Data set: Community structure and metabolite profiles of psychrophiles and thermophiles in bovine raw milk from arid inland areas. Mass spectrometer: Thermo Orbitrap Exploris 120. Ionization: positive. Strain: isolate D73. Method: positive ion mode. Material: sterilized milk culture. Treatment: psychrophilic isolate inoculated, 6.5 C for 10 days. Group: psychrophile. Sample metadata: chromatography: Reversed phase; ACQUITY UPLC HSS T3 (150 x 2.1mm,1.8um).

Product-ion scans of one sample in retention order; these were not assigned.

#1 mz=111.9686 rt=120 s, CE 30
42.0340: 17
70.9420: 6
78.9989: 8
79.9969: 3
88.0044: 100
88.9529: 1
89.0021: 49
90.0007: 5
97.0097: 33
98.0074: 18
100.0114: 4
101.0105: 1
109.0182: 1
111.9686: 2

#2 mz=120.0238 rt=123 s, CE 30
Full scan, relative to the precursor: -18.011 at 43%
66.1747: 25
84.6220: 23
102.0125: 28
120.0238: 100

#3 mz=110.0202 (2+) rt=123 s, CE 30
77.9989: 47
86.0066: 3
87.0041: 100
87.5054: 6
88.0043: 15
89.5069: 24
98.0146: 3
98.5122: 24
99.5124: 7
107.0199: 3
110.0203: 8
113.9639: 23
131.9745: 16
154.9906: 4

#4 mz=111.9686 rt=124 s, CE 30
42.0340: 17
70.9421: 5
78.9989: 7
79.9968: 3
88.0044: 100
88.9526: 2
89.0021: 43
90.0008: 4
97.0097: 28
98.0074: 14
100.0114: 4
101.0111: 2
106.0150: 1
111.9686: 2

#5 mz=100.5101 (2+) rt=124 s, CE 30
55.0180: 12
55.0544: 19
56.9648: 23
59.0605: 100
60.0445: 13
67.5102: 20
70.0126: 18
72.0446: 11
79.0180: 94
83.0129: 13
83.0493: 12
88.0041: 20
88.0231: 30
90.5260: 20

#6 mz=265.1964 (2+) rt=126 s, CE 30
66.9696: 32
72.7748: 34
75.5197: 39
102.0917: 100
123.1169: 72
146.1178: 73
167.8052: 39
322.9845: 38
346.2220: 73
444.8267: 41

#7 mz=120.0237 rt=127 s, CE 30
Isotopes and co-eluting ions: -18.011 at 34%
81.9578: 21
109.8734: 19
120.0232: 100

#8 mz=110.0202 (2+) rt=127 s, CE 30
77.9988: 47
86.0065: 4
87.0041: 100
87.5054: 6
88.0043: 14
89.5068: 25
98.0145: 3
98.5121: 25
99.5123: 8
107.0198: 3
110.0202: 8
113.9638: 24
131.9744: 16
154.9905: 4

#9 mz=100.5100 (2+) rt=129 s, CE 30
55.0544: 21
56.9649: 18
59.0494: 11
59.0605: 84
67.5100: 21
70.0127: 17
72.0446: 12
72.0809: 12
79.0180: 100
83.0130: 11
88.0044: 15
88.0232: 24
89.0019: 10
90.5260: 14

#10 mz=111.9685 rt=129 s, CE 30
42.0340: 19
70.9420: 5
78.9990: 7
79.9966: 4
88.0043: 100
88.9530: 1
89.0020: 49
90.0010: 3
97.0096: 35
98.0074: 14
100.0128: 2
111.9688: 2

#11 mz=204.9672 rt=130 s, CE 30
52.3274: 15
68.4551: 13
70.1385: 13
72.3221: 15
114.9706: 22
149.0238: 100
154.0746: 14

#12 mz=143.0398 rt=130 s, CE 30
56.9425: 8
60.9870: 6
78.9973: 5
97.0079: 7
97.9692: 9
98.0603: 10
98.9708: 3
102.0133: 22
113.9639: 32
114.9653: 4
118.9670: 4
120.0238: 100
125.0235: 5
131.9752: 7

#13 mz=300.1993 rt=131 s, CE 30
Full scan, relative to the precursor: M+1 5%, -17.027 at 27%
57.5936: 76
61.4347: 66
67.8163: 73
78.4547: 96
94.6847: 71
100.6139: 70
113.8301: 74
159.3851: 68
162.0169: 82
172.9082: 69
216.1237: 100

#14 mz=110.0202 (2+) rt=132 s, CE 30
77.0014: 2
77.9988: 38
86.0065: 3
86.5056: 2
87.0041: 100
87.5054: 6
88.0043: 12
89.5068: 9
96.0094: 4
97.0096: 3
98.5121: 13
99.5123: 4
113.9638: 20
131.9743: 10

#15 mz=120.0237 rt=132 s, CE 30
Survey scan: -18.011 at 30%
72.0810: 24
75.0071: 20
93.9042: 21
120.0236: 100

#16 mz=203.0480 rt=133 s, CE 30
57.0596: 1
102.0916: 3
104.0969: 1
118.0653: 3
119.0742: 2
156.0390: 100
156.0631: 2
157.0425: 14

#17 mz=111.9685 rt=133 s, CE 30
42.0339: 19
70.9419: 5
78.9990: 8
79.9969: 3
88.0043: 100
88.9523: 2
89.0021: 46
90.0011: 3
97.0096: 31
98.0074: 15
99.0065: 1
100.0119: 3
101.0115: 2
111.9686: 2

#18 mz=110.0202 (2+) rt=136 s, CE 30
77.9988: 46
86.0065: 3
87.0041: 100
87.5054: 6
88.0043: 14
89.5068: 25
97.0097: 3
98.0145: 3
98.5121: 25
99.5123: 8
110.0202: 7
113.9638: 22
131.9744: 16
154.9905: 4

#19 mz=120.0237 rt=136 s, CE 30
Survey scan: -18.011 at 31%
47.9822: 22
74.0846: 22
79.0543: 23
97.0068: 24
116.0897: 23
120.0239: 100

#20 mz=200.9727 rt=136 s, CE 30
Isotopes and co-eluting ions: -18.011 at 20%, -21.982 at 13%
102.0913: 1
114.9720: 3
118.0655: 2
119.0729: 2
141.0103: 1
154.0421: 100
155.0455: 11
156.0391: 29
177.9565: 1

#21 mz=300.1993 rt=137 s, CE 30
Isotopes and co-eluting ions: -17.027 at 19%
57.0699: 50
115.0119: 48
123.1177: 100
143.0942: 70
175.9497: 45
202.1097: 66
232.1317: 58

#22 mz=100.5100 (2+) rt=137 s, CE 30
55.0180: 11
55.0544: 20
56.9649: 21
59.0494: 13
59.0605: 100
60.0445: 16
67.5101: 12
70.0126: 22
72.0447: 13
79.0180: 92
83.0495: 12
88.0044: 11
88.0232: 28
90.5260: 22

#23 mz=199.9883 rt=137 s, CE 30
74.0966: 3
114.9716: 3
118.0655: 2
119.0730: 1
154.0421: 100
155.0459: 5

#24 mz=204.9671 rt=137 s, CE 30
60.5104: 16
80.1210: 16
114.9716: 31
147.0429: 16
149.0233: 100

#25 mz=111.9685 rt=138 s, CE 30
42.0340: 19
70.9420: 5
78.9989: 8
79.9971: 2
88.0043: 100
88.9525: 2
89.0021: 47
90.0011: 3
97.0097: 33
98.0073: 16
100.0125: 3
106.0149: 1
111.9687: 1

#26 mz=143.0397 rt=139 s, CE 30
56.9424: 8
72.9374: 8
78.9972: 5
97.0081: 6
97.9688: 8
98.0603: 9
102.0133: 12
113.9544: 6
113.9637: 37
114.9650: 7
118.9670: 11
120.0237: 100
125.0242: 7
131.9745: 7

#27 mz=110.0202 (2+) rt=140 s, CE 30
77.9988: 45
86.0065: 3
87.0041: 100
87.5054: 6
88.0043: 13
89.5068: 24
98.0145: 3
98.5121: 26
99.5123: 8
107.0198: 3
110.0202: 7
113.9638: 23
131.9744: 16
154.9904: 4

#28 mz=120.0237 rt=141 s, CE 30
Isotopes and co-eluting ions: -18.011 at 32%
73.0842: 25
120.0240: 100

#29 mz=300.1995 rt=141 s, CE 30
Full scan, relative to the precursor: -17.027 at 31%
53.7166: 88
101.4145: 84
112.9476: 85
129.9631: 86
248.0955: 100

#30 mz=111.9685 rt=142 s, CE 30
42.0339: 20
70.9419: 5
78.9989: 6
79.9967: 2
88.0044: 100
88.9524: 2
89.0021: 48
90.0009: 4
97.0097: 32
98.0074: 16
100.0130: 2
101.0109: 2
108.0202: 2
111.9687: 2

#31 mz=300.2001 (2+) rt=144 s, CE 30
83.4447: 46
89.9775: 51
99.3520: 58
99.4748: 52
116.1111: 52
123.1164: 56
143.0950: 100
156.1566: 53
218.0097: 55
253.8808: 65
283.2478: 57
296.6378: 57

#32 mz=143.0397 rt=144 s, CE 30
43.0180: 4
56.9424: 8
78.9971: 4
97.0078: 8
97.9694: 6
98.0602: 9
102.0131: 10
113.9639: 32
114.9648: 3
116.9720: 4
118.9662: 9
120.0238: 100
125.0232: 4
131.9750: 6

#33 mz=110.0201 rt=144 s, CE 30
42.0340: 17
77.0012: 1
77.9989: 35
86.0066: 4
87.0042: 100
88.0043: 12
96.0095: 4
97.0097: 4
107.0202: 1

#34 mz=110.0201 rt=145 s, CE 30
42.0340: 22
51.9027: 1
70.9419: 5
78.9989: 11
79.9969: 5
88.0044: 100
88.9527: 2
89.0020: 51
90.0010: 3
97.0096: 29
98.0073: 19
99.0061: 2
100.0128: 3
101.0113: 2

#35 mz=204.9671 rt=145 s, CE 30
75.1080: 18
149.0239: 100

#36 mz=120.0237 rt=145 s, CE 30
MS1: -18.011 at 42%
49.3549: 22
50.5966: 21
57.2079: 21
70.7024: 22
73.0841: 28
120.0238: 100

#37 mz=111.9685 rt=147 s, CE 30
42.0340: 20
70.9422: 4
78.9990: 8
79.9967: 4
88.0043: 100
88.9527: 2
89.0020: 41
90.0011: 3
97.0097: 29
98.0073: 16
99.0061: 2
100.0131: 2
101.0112: 2
108.0203: 1

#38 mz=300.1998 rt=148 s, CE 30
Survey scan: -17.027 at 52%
62.3998: 64
67.6922: 60
82.8441: 55
143.0951: 100
222.5565: 64
243.2497: 58

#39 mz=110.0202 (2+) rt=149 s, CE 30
77.9989: 45
86.0066: 3
87.0041: 100
87.5054: 5
88.0043: 13
89.5069: 25
98.0145: 4
98.5122: 25
99.5124: 7
107.0199: 3
110.0203: 7
113.9639: 22
131.9745: 16
154.9906: 4

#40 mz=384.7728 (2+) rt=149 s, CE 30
117.6245: 88
162.0736: 94
184.1331: 100
334.7272: 98

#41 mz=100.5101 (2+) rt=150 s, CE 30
55.0179: 13
55.0544: 26
56.9650: 22
59.0605: 90
60.0445: 11
67.5101: 17
70.0128: 22
72.0446: 10
79.0180: 100
83.0130: 13
83.0493: 13
88.0046: 28
88.0232: 29
90.5261: 17

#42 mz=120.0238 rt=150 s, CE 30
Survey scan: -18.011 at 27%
62.0000: 23
65.8977: 18
111.0635: 18
120.0233: 100

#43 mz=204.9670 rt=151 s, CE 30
114.9717: 27
115.2594: 16
125.0831: 16
125.6678: 17
149.0237: 100
161.6304: 18

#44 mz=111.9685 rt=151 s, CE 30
42.0340: 20
69.9944: 1
70.9419: 5
78.9991: 5
79.9971: 3
88.0044: 100
89.0021: 46
90.0010: 3
97.0096: 30
98.0075: 16
100.0129: 4
101.0106: 1
111.9686: 2

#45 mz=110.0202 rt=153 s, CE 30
42.0339: 17
68.9934: 2
77.0013: 2
77.9988: 44
86.0065: 3
87.0041: 100
88.0043: 14
90.0083: 2
96.0094: 2
97.0096: 3
98.0145: 3
99.0135: 2
107.0198: 3
110.0202: 6

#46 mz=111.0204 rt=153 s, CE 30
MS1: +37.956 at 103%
42.0340: 22
68.9935: 1
70.9419: 1
77.9989: 34
78.9990: 3
87.0042: 100
88.0044: 37
89.0020: 8
90.0084: 1
96.0095: 5
97.0097: 10
98.0074: 2
99.0136: 1
107.0197: 1

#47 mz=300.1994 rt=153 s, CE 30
103.9797: 65
123.1166: 100
143.0936: 72
241.9703: 72

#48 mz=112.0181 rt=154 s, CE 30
42.0340: 21
70.9418: 6
71.9404: 1
78.9989: 8
79.9972: 4
88.0043: 100
88.9527: 2
89.0021: 59
90.0010: 5
97.0096: 32
98.0073: 20
99.0064: 1
100.0126: 5
109.0182: 1

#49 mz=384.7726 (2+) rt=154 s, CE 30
100.3224: 50
102.0922: 100
113.1861: 43
284.6878: 50
334.7291: 74
525.6623: 50
597.2861: 49

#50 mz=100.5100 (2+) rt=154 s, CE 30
55.0180: 13
55.0542: 25
56.9650: 20
59.0605: 100
60.0444: 15
67.5101: 18
70.0127: 13
72.0446: 12
72.0810: 11
79.0180: 94
83.0493: 12
88.0044: 22
88.0233: 30
90.5260: 21

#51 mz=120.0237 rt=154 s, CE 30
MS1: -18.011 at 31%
47.4613: 21
48.6531: 21
51.1687: 21
73.0846: 30
120.0236: 100

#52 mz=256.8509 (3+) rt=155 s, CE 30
81.0702: 52
84.4036: 44
90.0300: 40
97.2911: 51
102.0917: 100
123.1172: 80
143.0944: 80
202.1094: 68
630.9803: 50

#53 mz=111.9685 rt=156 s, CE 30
42.0339: 19
70.9418: 6
71.9403: 1
78.9988: 6
79.9969: 3
88.0043: 100
88.9528: 1
89.0020: 47
90.0010: 3
97.0097: 31
98.0074: 16
99.0064: 1
100.0125: 4
111.9690: 1

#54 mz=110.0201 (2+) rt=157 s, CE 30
77.9988: 43
86.0066: 3
87.0041: 100
87.5054: 6
88.0043: 13
89.5068: 24
98.0145: 3
98.5121: 25
99.5124: 7
107.0199: 3
110.0202: 8
113.9638: 23
131.9744: 15
154.9905: 4

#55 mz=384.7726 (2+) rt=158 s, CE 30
102.0915: 100
123.1174: 50
284.6870: 51
288.2336: 40
334.7308: 96
335.2330: 48
378.8426: 40
384.7776: 56
530.6010: 41

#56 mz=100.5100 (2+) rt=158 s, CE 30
55.0179: 12
55.0544: 18
56.9648: 15
59.0494: 10
59.0605: 77
67.5101: 16
70.0129: 10
72.0445: 12
79.0180: 100
83.0129: 12
83.0490: 8
88.0043: 10
88.0234: 24
90.5257: 15

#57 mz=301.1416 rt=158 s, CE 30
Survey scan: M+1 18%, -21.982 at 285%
102.0911: 100

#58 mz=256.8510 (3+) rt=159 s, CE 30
102.0917: 79
123.1176: 97
136.0173: 40
143.0944: 100
170.0843: 42
193.1396: 91
202.1079: 90
211.4450: 37
271.9993: 54
302.1982: 61

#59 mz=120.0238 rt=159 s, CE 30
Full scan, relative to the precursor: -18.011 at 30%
69.0628: 30
73.0844: 36
90.9644: 24
120.0240: 100

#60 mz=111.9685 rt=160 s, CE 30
42.0340: 19
70.9421: 6
71.9408: 1
78.9988: 5
79.9972: 3
88.0044: 100
88.9522: 1
89.0021: 46
90.0012: 3
97.0097: 30
98.0072: 16
100.0129: 3
101.0108: 2
111.9684: 2

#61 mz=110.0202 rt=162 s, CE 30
42.0340: 17
68.9935: 2
77.0012: 2
77.9989: 44
86.0066: 3
87.0041: 100
88.0043: 14
90.0084: 1
96.0094: 2
97.0097: 3
98.0145: 3
99.0135: 2
107.0199: 3
110.0202: 7

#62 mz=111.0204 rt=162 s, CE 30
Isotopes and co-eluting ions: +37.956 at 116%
42.0340: 21
68.9941: 1
70.9420: 1
77.9989: 32
78.9990: 3
87.0042: 100
88.0044: 31
89.0021: 8
96.0096: 5
97.0098: 9
98.0075: 2
99.0137: 1
107.0202: 1

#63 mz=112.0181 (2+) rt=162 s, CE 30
70.9420: 5
78.9989: 7
88.0044: 100
88.5031: 19
89.0021: 58
90.5074: 5
97.0097: 32
98.0074: 16
99.5124: 32
100.0123: 6
100.5101: 24
115.9641: 9
117.9597: 6
133.9749: 9

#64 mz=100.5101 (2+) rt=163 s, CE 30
55.0180: 11
55.0544: 21
56.9649: 16
59.0605: 100
67.5101: 23
70.0128: 17
72.0446: 13
79.0180: 93
83.0126: 15
83.0494: 10
83.0857: 12
88.0044: 16
88.0232: 29
90.5260: 22

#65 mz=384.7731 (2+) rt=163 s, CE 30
102.0916: 100
114.1356: 19
123.1170: 20
150.6113: 19
184.1709: 21
255.2071: 17
334.7296: 46
335.2337: 23
384.7697: 26
502.2733: 21
733.3389: 18

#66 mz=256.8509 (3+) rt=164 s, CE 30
81.0707: 31
91.6502: 28
102.0917: 81
111.4364: 25
123.1170: 59
143.0950: 34
145.0498: 27
193.1390: 39
202.1083: 100
233.9719: 29
245.1496: 34
302.1984: 39
336.6271: 30
345.2403: 41

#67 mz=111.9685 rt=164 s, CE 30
42.0339: 21
70.9421: 5
78.9990: 10
79.9966: 4
88.0043: 100
89.0020: 52
90.0009: 3
97.0096: 35
98.0074: 15
99.0063: 2
100.0126: 5
101.0107: 1
111.9690: 2

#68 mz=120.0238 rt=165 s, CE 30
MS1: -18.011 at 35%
45.9640: 27
46.9975: 24
73.0841: 31
102.0136: 32
120.0240: 100

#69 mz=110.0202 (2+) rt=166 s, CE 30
77.9989: 46
86.0065: 3
87.0041: 100
87.5056: 6
88.0043: 13
89.5068: 24
97.0097: 3
98.0145: 3
98.5122: 25
99.5124: 7
110.0202: 8
113.9639: 22
131.9744: 16
154.9905: 4

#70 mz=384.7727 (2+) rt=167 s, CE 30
81.0371: 21
102.0916: 100
184.1706: 30
193.1377: 25
202.1080: 21
234.1792: 61
258.5276: 19
289.9742: 20
334.7285: 30
585.3810: 34

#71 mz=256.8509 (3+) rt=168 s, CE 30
81.0700: 32
82.4740: 26
89.9786: 26
102.0919: 96
118.2724: 26
119.6479: 24
123.1175: 86
143.0943: 49
181.5764: 24
193.1399: 82
202.1083: 100
302.1953: 57
313.5056: 28
497.5504: 32

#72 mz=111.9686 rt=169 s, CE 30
42.0339: 17
69.9938: 1
70.9419: 5
78.9991: 9
79.9968: 3
88.0044: 100
88.9526: 2
89.0021: 46
90.0007: 5
97.0097: 31
98.0074: 16
100.0135: 4
108.0202: 1
111.9682: 2

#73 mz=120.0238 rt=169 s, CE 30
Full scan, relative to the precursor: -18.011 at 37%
94.4295: 26
100.7362: 24
120.0240: 100

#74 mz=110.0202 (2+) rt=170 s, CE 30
77.9989: 43
86.0066: 3
87.0041: 100
87.5054: 5
88.0043: 13
89.5068: 24
98.0146: 4
98.5122: 25
99.5124: 7
107.0199: 3
110.0202: 8
113.9639: 21
131.9745: 16
154.9906: 4

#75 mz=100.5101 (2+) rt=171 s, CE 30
50.6265: 24
55.0545: 34
56.9647: 29
59.0606: 95
67.2752: 22
67.5100: 34
70.0129: 56
79.0181: 100
83.5199: 27
86.2365: 23
88.0238: 31
139.1531: 28

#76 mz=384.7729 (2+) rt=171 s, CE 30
102.0918: 100
103.5442: 14
103.5938: 14
123.1173: 29
133.4209: 14
193.1384: 19
202.1077: 24
234.1790: 29
284.1873: 30
334.7282: 34
384.7739: 28
485.2907: 22
585.3772: 26
749.7517: 14

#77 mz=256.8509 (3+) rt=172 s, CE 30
81.0701: 42
85.0649: 35
102.0917: 100
114.3348: 25
123.1171: 95
143.0946: 82
152.3626: 26
162.0764: 38
163.7921: 24
193.1397: 79
202.1085: 79
234.7564: 26
302.1966: 61
345.2400: 30

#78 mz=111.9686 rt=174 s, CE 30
42.0339: 18
70.9422: 5
71.9400: 1
78.9990: 7
79.9971: 4
88.0043: 100
88.9530: 2
89.0020: 45
90.0009: 3
97.0096: 31
98.0072: 17
100.0123: 5
108.0203: 1
111.9687: 2

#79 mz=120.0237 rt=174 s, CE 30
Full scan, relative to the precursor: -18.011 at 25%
73.0843: 29
120.0237: 100

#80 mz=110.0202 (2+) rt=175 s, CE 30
77.9988: 45
86.0065: 4
87.0041: 100
87.5054: 5
88.0043: 14
89.5068: 25
98.0145: 3
98.5121: 25
99.5123: 7
107.0198: 3
110.0202: 8
113.9638: 22
131.9744: 16
154.9905: 4

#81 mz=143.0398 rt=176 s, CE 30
56.9425: 9
70.0657: 4
78.9972: 8
97.0077: 6
97.9691: 15
98.0603: 14
102.0133: 14
113.9639: 40
114.9658: 11
118.9675: 10
120.0238: 100
125.0240: 10
131.9753: 5

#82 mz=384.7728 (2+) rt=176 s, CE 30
102.0916: 100
123.1172: 32
184.1697: 17
193.1393: 14
202.1081: 24
234.1777: 19
284.1866: 21
302.1972: 10
334.7282: 32
335.2312: 15
384.7734: 19
485.2872: 21
585.3765: 32
586.3816: 10

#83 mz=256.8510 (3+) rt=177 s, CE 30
81.0703: 23
102.0914: 100
123.1175: 56
143.0946: 73
185.6621: 17
193.1390: 58
202.1086: 81
229.8517: 19
245.1508: 20
302.1967: 39
303.1973: 21
345.2368: 42
437.2830: 20
757.7020: 18

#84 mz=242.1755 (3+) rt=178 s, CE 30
123.1174: 100
171.1264: 78
181.4861: 54
218.7571: 56
412.6899: 53
498.4360: 54

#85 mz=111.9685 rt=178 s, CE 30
42.0340: 21
43.0375: 1
70.9419: 6
78.9990: 9
79.9968: 5
88.0043: 100
88.9527: 2
89.0020: 46
90.0006: 4
97.0097: 28
98.0074: 16
100.0112: 4
108.0202: 1
111.9687: 3

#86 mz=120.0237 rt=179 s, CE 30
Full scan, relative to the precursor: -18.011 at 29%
74.0335: 33
115.8803: 34
120.0239: 100

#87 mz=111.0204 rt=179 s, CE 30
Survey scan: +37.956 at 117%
42.0340: 22
68.9934: 1
70.9419: 1
77.9989: 36
78.9990: 3
87.0042: 100
88.0044: 32
89.0020: 8
96.0095: 4
97.0097: 8
98.0074: 2
99.0137: 2

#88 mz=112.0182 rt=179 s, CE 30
42.0340: 22
70.9421: 6
70.9579: 1
78.9990: 7
79.9972: 2
88.0044: 100
88.9528: 3
89.0021: 60
90.0011: 4
97.0097: 37
98.0074: 19
99.0065: 1
100.0131: 5
101.0108: 2

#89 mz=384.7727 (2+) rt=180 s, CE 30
81.0701: 8
102.0915: 100
123.1172: 28
184.1698: 17
193.1397: 12
202.1079: 26
234.1784: 25
284.1866: 18
334.7282: 34
335.2303: 12
384.7735: 17
485.2853: 22
585.3754: 33
586.3865: 10

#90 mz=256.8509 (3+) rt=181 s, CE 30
81.0703: 27
102.0914: 100
123.1172: 79
143.0946: 60
155.8899: 20
164.6098: 21
193.1396: 85
202.1083: 68
234.1786: 30
245.1504: 32
302.1971: 52
303.1988: 23
305.2093: 22
345.2413: 20

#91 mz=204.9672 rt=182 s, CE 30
52.0541: 16
53.9013: 16
71.0320: 15
114.9713: 18
149.0235: 100
